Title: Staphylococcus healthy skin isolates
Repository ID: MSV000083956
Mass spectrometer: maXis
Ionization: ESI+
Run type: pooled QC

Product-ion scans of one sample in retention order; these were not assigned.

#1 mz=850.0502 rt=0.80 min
808.005 : 100% / 850.043 : 34% / 809.007 : 32% / 563.971 : 11% / 807.902 : 9% / 451.936 : 8% / 808.950 : 8% / 564.361 : 8% / 543.967 : 7% / 309.970 : 6% / 308.941 : 6% / 319.939 : 6% / 391.939 : 6% / 479.994 : 6% / 329.975 : 5% / 336.947 : 5% / 576.373 : 5% / 675.984 : 5% / 675.940 : 5% / 386.888 : 5% / 693.954 : 5% / 544.964 : 5%

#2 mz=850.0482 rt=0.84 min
807.997 : 100% / 850.042 : 32% / 809.001 : 22% / 675.986 : 10% / 543.955 : 9% / 245.940 : 5% / 676.989 : 5% / 564.968 : 5% / 231.899 : 5% / 248.914 : 4% / 563.952 : 4% / 221.952 : 4% / 505.043 : 4% / 807.826 : 4%

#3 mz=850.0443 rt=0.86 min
808.001 : 100% / 850.044 : 35% / 675.984 : 14% / 809.011 : 14% / 635.971 : 8% / 175.991 : 7% / 431.960 : 7% / 543.967 : 7% / 319.922 : 6% / 339.934 : 6% / 543.938 : 5% / 287.991 : 5% / 599.870 : 5% / 676.964 : 5% / 408.680 : 5% / 655.986 : 5% / 183.093 : 4% / 245.939 : 4% / 563.957 : 4% / 256.965 : 4%

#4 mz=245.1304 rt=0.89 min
227.060 : 100% / 231.111 : 81% / 241.009 : 73% / 227.126 : 61% / 129.092 : 21%

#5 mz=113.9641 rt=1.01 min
113.967 : 100% / 90.948 : 79%

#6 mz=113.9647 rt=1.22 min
113.966 : 100% / 90.947 : 79%

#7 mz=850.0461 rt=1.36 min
807.997 : 100% / 850.038 : 36% / 809.014 : 17% / 543.967 : 12% / 563.968 : 11% / 807.909 : 9% / 675.948 : 7% / 561.984 : 6% / 236.965 : 6% / 299.918 : 6% / 809.997 : 6% / 635.974 : 5% / 678.002 : 5% / 181.953 : 5% / 276.974 : 5% / 458.950 : 5% / 249.911 : 5% / 655.981 : 4% / 432.877 : 4% / 694.010 : 4% / 807.866 : 4% / 234.911 : 4%

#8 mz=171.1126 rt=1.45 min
125.114 : 100% / 153.001 : 98% / 84.958 : 90% / 153.109 : 88% / 102.974 : 87% / 143.994 : 77% / 126.101 : 75%

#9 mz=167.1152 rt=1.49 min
84.957 : 100% / 120.084 : 87% / 120.983 : 82% / 139.119 : 76% / 162.015 : 73%

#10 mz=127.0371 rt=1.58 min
127.038 : 100% / 84.957 : 11%

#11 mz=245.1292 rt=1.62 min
245.128 : 100% / 197.122 : 9% / 215.142 : 9% / 217.133 : 9% / 240.927 : 6%

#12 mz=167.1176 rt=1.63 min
167.120 : 100% / 144.958 : 17% / 138.988 : 14% / 157.020 : 13% / 120.982 : 13% / 162.005 : 13% / 139.105 : 12% / 161.980 : 8% / 143.997 : 3%

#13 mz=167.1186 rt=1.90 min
167.115 : 100% / 84.959 : 32% / 143.994 : 23% / 115.029 : 18% / 102.974 : 16% / 105.035 : 14% / 125.989 : 14% / 162.003 : 13% / 156.960 : 12%

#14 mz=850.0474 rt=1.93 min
807.998 : 100% / 809.001 : 32% / 850.056 : 31% / 675.974 : 25% / 451.956 : 13% / 317.943 : 8% / 676.971 : 6% / 523.947 : 6% / 221.936 : 6% / 411.925 : 6% / 287.995 : 6% / 246.897 : 6% / 655.938 : 5% / 807.856 : 5% / 357.942 : 5% / 430.927 : 5% / 460.986 : 5% / 330.999 : 5% / 588.025 : 5% / 471.909 : 4% / 807.763 : 4% / 319.893 : 4%

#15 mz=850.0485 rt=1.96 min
808.003 : 100% / 850.044 : 34% / 808.995 : 16% / 543.950 : 13% / 675.993 : 12% / 807.885 : 9% / 563.969 : 8% / 250.908 : 7% / 348.981 : 6% / 359.946 : 5% / 227.934 : 5% / 319.927 : 5%

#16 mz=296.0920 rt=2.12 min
296.089 : 100% / 236.072 : 18% / 168.082 : 9% / 236.037 : 9% / 174.997 : 8% / 212.154 : 8% / 279.172 : 8% / 197.129 : 6% / 239.196 : 5% / 234.953 : 5% / 230.955 : 5% / 237.216 : 4% / 276.022 : 4% / 268.086 : 2% / 285.119 : 2%

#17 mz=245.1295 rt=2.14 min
218.130 : 100% / 228.135 : 78% / 217.134 : 71% / 227.990 : 63% / 197.132 : 59%

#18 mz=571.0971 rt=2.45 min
301.074 : 100% / 293.018 : 22% / 302.073 : 21% / 279.090 : 9% / 301.033 : 6% / 303.065 : 6%

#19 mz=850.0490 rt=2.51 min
808.000 : 100% / 675.978 : 20% / 808.999 : 16% / 543.955 : 14% / 675.912 : 12% / 431.956 : 10% / 807.876 : 10% / 809.996 : 9% / 360.950 : 9% / 320.887 : 8% / 411.927 : 8% / 431.916 : 7% / 211.143 : 7% / 236.959 : 6% / 247.932 : 6% / 297.907 : 6% / 451.979 : 6% / 563.908 : 6% / 250.911 : 6% / 238.953 : 5% / 256.952 : 5% / 329.978 : 5%

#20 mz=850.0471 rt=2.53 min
808.006 : 100% / 850.057 : 45% / 809.012 : 26% / 808.954 : 21% / 543.965 : 18% / 675.950 : 15% / 563.975 : 10% / 810.002 : 10% / 319.928 : 9% / 301.079 : 7% / 564.945 : 7% / 411.942 : 6% / 271.908 : 6% / 339.954 : 6% / 423.026 : 6% / 441.897 : 6% / 320.869 : 5% / 248.995 : 5% / 498.967 : 5% / 299.917 : 5% / 320.904 : 5% / 462.884 : 5%

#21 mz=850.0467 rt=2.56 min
808.000 : 100% / 850.051 : 70% / 675.961 : 19% / 563.954 : 15% / 809.013 : 13% / 543.942 : 11% / 696.003 : 6% / 320.954 : 6% / 237.935 : 6% / 317.930 : 5% / 471.959 : 5% / 528.299 : 5% / 409.919 : 5% / 523.964 : 5% / 494.915 : 5% / 541.110 : 5% / 371.830 : 5% / 693.991 : 5% / 678.975 : 5% / 300.905 : 5% / 439.994 : 5% / 149.949 : 4%

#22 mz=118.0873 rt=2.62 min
118.084 : 100% / 118.062 : 24% / 118.049 : 18% / 117.951 : 12%

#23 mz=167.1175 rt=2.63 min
167.120 : 100% / 143.998 : 24% / 125.987 : 12% / 162.003 : 11% / 126.995 : 8% / 84.955 : 8%

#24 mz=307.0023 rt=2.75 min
306.998 : 100% / 213.941 : 9% / 156.007 : 9% / 118.083 : 9% / 218.115 : 7% / 186.016 : 7% / 286.225 : 2%

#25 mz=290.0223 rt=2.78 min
116.072 : 100% / 251.149 : 97% / 158.013 : 75% / 288.012 : 49% / 110.071 : 39% / 290.022 : 37% / 223.142 : 31% / 223.051 : 26% / 287.971 : 26% / 86.098 : 23% / 178.129 : 20% / 156.995 : 20% / 230.163 : 17% / 288.136 : 16% / 156.015 : 15% / 252.154 : 15% / 179.138 : 14% / 248.038 : 11% / 158.999 : 10% / 157.020 : 9% / 158.950 : 8%

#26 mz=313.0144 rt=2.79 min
184.002 : 100% / 148.048 : 51% / 239.084 : 42% / 184.953 : 33% / 120.012 : 31% / 235.076 : 31% / 197.133 : 28% / 177.042 : 27% / 223.046 : 25% / 136.855 : 25% / 309.067 : 24% / 120.046 : 23% / 193.018 : 20% / 148.027 : 19% / 303.116 : 11% / 93.033 : 10% / 193.069 : 10%

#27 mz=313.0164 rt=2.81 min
313.014 : 100% / 183.999 : 28% / 235.046 : 19% / 130.011 : 10% / 309.077 : 10% / 291.093 : 9% / 261.061 : 9% / 174.071 : 7% / 288.047 : 6%

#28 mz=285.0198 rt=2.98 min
156.008 : 100% / 215.199 : 25% / 158.008 : 24% / 133.969 : 21% / 173.156 : 20% / 157.014 : 19% / 94.065 : 16% / 229.195 : 16% / 123.118 : 15% / 109.043 : 14% / 181.163 : 6%

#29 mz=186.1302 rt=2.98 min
167.074 : 100% / 168.108 : 84% / 114.089 : 77% / 140.106 : 21%

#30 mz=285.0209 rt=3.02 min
238.084 : 100% / 268.062 : 87% / 133.097 : 81% / 239.084 : 81% / 108.043 : 80% / 278.991 : 74% / 268.220 : 64% / 232.944 : 60% / 238.055 : 54% / 283.148 : 53% / 265.251 : 51% / 283.268 : 47% / 263.908 : 37% / 208.810 : 30%

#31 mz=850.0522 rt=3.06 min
808.002 : 100% / 850.047 : 46% / 808.987 : 18% / 675.977 : 11% / 583.984 : 10% / 451.963 : 10% / 655.888 : 9% / 389.780 : 8% / 359.190 : 7% / 319.919 : 7% / 319.945 : 6% / 452.954 : 6% / 554.918 : 6% / 810.011 : 6% / 411.945 : 6% / 563.937 : 6% / 675.891 : 6% / 337.962 : 5% / 441.993 : 5% / 655.991 : 5% / 252.962 : 5% / 523.972 : 5%

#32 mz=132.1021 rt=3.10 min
86.096 : 100%

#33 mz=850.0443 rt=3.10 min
807.999 : 100% / 850.046 : 55% / 675.973 : 18% / 809.021 : 15% / 807.900 : 14% / 236.969 : 10% / 411.935 : 10% / 563.983 : 8% / 248.916 : 7% / 175.996 : 7% / 229.925 : 6% / 471.969 : 6% / 244.929 : 6% / 299.898 : 6% / 431.950 : 6% / 225.011 : 5% / 282.913 : 5% / 788.985 : 5% / 239.132 : 5% / 247.922 : 5% / 183.946 : 5% / 246.937 : 5%

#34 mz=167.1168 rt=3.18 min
167.118 : 100% / 143.999 : 48% / 125.987 : 39% / 84.957 : 28% / 149.077 : 23% / 120.091 : 23% / 120.987 : 19% / 139.122 : 18% / 124.088 : 15% / 145.996 : 9%

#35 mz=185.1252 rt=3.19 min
185.125 : 100% / 163.119 : 29% / 140.108 : 27% / 181.116 : 18% / 108.911 : 17% / 143.959 : 16% / 175.077 : 16% / 83.085 : 15% / 169.004 : 15% / 179.960 : 13% / 168.105 : 12% / 162.015 : 10%

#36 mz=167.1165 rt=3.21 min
167.117 : 100% / 143.999 : 16% / 120.075 : 11% / 125.984 : 5%

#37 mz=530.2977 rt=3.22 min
229.155 : 100% / 155.086 : 18% / 376.222 : 13% / 306.997 : 12% / 337.060 : 10% / 230.163 : 9% / 302.135 : 9% / 230.111 : 8% / 369.064 : 8% / 234.774 : 8% / 472.252 : 8% / 487.191 : 8% / 352.116 : 7% / 364.171 : 7% / 302.161 : 7% / 377.189 : 7% / 399.209 : 6% / 335.993 : 6% / 487.137 : 6% / 376.184 : 5%

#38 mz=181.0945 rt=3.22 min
181.092 : 100% / 159.958 : 52% / 97.970 : 38% / 141.956 : 34% / 159.941 : 28%

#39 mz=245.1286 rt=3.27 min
86.100 : 100% / 219.064 : 68% / 120.080 : 32%

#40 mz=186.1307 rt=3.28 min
163.114 : 100% / 146.966 : 40% / 181.120 : 36% / 145.110 : 33% / 112.102 : 31% / 169.086 : 31% / 130.962 : 22% / 165.137 : 21% / 182.099 : 15%

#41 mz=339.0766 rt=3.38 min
155.070 : 100% / 165.086 : 100% / 316.072 : 97% / 120.051 : 96% / 273.094 : 80% / 320.137 : 78% / 218.015 : 72% / 151.096 : 69% / 319.061 : 59% / 130.035 : 55% / 299.169 : 55% / 271.076 : 49% / 315.071 : 43% / 276.008 : 35% / 259.030 : 27% / 198.021 : 24%

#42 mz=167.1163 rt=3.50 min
144.006 : 100% / 120.988 : 64% / 122.072 : 59% / 162.014 : 27%

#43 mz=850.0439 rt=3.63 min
808.010 : 100% / 850.047 : 47% / 563.949 : 15% / 809.005 : 11% / 543.963 : 9% / 808.941 : 7% / 675.974 : 7% / 694.995 : 6% / 462.017 : 6% / 245.921 : 6% / 635.968 : 6% / 214.173 : 5% / 338.922 : 5% / 807.491 : 5% / 412.930 : 5% / 339.946 : 5% / 275.969 : 5% / 428.118 : 5% / 566.907 : 5% / 339.912 : 5% / 245.944 : 4% / 521.593 : 4%

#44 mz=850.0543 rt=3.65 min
808.000 : 100% / 809.006 : 13% / 675.982 : 12% / 319.939 : 9% / 451.958 : 8% / 565.941 : 7% / 563.966 : 7% / 452.931 : 6% / 211.132 : 5% / 245.928 : 5% / 607.924 : 5% / 807.818 : 5% / 512.964 : 5% / 340.924 : 5% / 236.902 : 5% / 348.959 : 5% / 609.094 : 4% / 655.965 : 4% / 810.012 : 4% / 543.955 : 4% / 175.983 : 4% / 541.932 : 4%

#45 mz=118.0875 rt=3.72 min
118.087 : 100% / 118.068 : 20% / 118.056 : 13% / 118.361 : 5%

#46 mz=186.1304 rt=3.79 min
186.130 : 100% / 163.115 : 57% / 181.131 : 37% / 114.086 : 17% / 95.018 : 17% / 97.068 : 17% / 164.123 : 15% / 145.110 : 14% / 140.110 : 13% / 182.132 : 12% / 161.988 : 12% / 87.103 : 12% / 127.090 : 12% / 181.095 : 10% / 145.085 : 9% / 163.952 : 9% / 117.070 : 8% / 105.071 : 5% / 181.228 : 3%

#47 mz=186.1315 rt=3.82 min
186.132 : 100% / 163.114 : 84% / 181.120 : 35% / 145.073 : 23% / 75.026 : 16% / 163.087 : 15% / 150.979 : 12% / 89.039 : 11% / 164.059 : 11%

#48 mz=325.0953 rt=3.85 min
325.096 : 100% / 294.184 : 12% / 142.064 : 11% / 170.089 : 10% / 152.020 : 10% / 295.042 : 9% / 297.070 : 9% / 139.052 : 9% / 231.096 : 8% / 323.170 : 8% / 306.024 : 8% / 278.981 : 8% / 156.007 : 7% / 230.046 : 6% / 285.283 : 6% / 290.082 : 6% / 197.129 : 5% / 309.040 : 5% / 321.080 : 5% / 315.046 : 5% / 309.014 : 3% / 285.827 : 2%

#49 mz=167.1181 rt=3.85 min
167.118 : 100% / 84.959 : 20% / 165.142 : 15% / 113.108 : 12% / 154.944 : 11%

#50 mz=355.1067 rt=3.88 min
259.120 : 100% / 323.082 : 72% / 305.070 : 48% / 355.110 : 38% / 260.116 : 17% / 306.070 : 14% / 324.075 : 14% / 243.091 : 13% / 261.127 : 12% / 123.083 : 11% / 244.066 : 10% / 327.076 : 10% / 106.064 : 9% / 203.103 : 8% / 305.034 : 8% / 245.106 : 8% / 335.238 : 7% / 184.190 : 7% / 258.091 : 6% / 332.080 : 6% / 244.102 : 6% / 323.975 : 6%

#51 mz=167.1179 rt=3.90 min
84.961 : 100% / 125.989 : 62% / 126.993 : 49% / 143.988 : 28% / 145.990 : 28% / 162.012 : 28%

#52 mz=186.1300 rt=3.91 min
186.133 : 100% / 163.115 : 82% / 181.130 : 47% / 182.129 : 22% / 145.106 : 18% / 100.063 : 13% / 162.013 : 13% / 125.068 : 11% / 132.960 : 11% / 146.964 : 10% / 114.091 : 10% / 163.073 : 9% / 164.128 : 7% / 181.958 : 7% / 165.988 : 4%

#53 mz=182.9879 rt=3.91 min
159.969 : 100% / 137.103 : 25% / 165.104 : 19% / 143.952 : 17% / 181.085 : 15% / 177.983 : 14%

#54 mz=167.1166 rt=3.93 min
167.114 : 100% / 125.986 : 35% / 120.986 : 29% / 144.000 : 29% / 121.064 : 21% / 162.008 : 20%

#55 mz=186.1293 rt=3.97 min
186.130 : 100% / 163.114 : 70% / 181.128 : 15% / 145.090 : 12% / 145.072 : 11% / 121.075 : 8% / 171.040 : 6% / 183.125 : 5% / 164.068 : 5% / 146.964 : 5% / 164.110 : 5% / 93.040 : 4% / 115.059 : 4% / 127.094 : 3%

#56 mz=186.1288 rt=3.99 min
163.118 : 100% / 186.128 : 79% / 127.092 : 49% / 181.125 : 37% / 175.079 : 23% / 133.967 : 18% / 181.103 : 15% / 181.947 : 15% / 145.102 : 12% / 114.955 : 11% / 164.148 : 4%

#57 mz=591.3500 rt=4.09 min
278.189 : 100% / 279.192 : 17% / 233.132 : 14%

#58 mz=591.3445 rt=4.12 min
278.189 : 100% / 279.198 : 17% / 485.193 : 15% / 217.109 : 13% / 204.085 : 12% / 233.114 : 12% / 278.093 : 11% / 311.037 : 7% / 459.040 : 7% / 589.316 : 7% / 553.064 : 7% / 523.174 : 7% / 198.133 : 4% / 430.420 : 4%

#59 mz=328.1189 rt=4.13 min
282.078 : 100% / 300.085 : 75% / 301.089 : 28% / 254.086 : 22% / 307.067 : 19% / 285.275 : 18% / 197.131 : 17% / 326.013 : 17% / 267.266 : 16% / 286.128 : 14% / 249.031 : 13% / 209.025 : 13% / 305.037 : 12% / 287.045 : 12% / 312.229 : 12% / 284.080 : 11%

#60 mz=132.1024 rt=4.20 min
132.102 : 100% / 86.093 : 12%
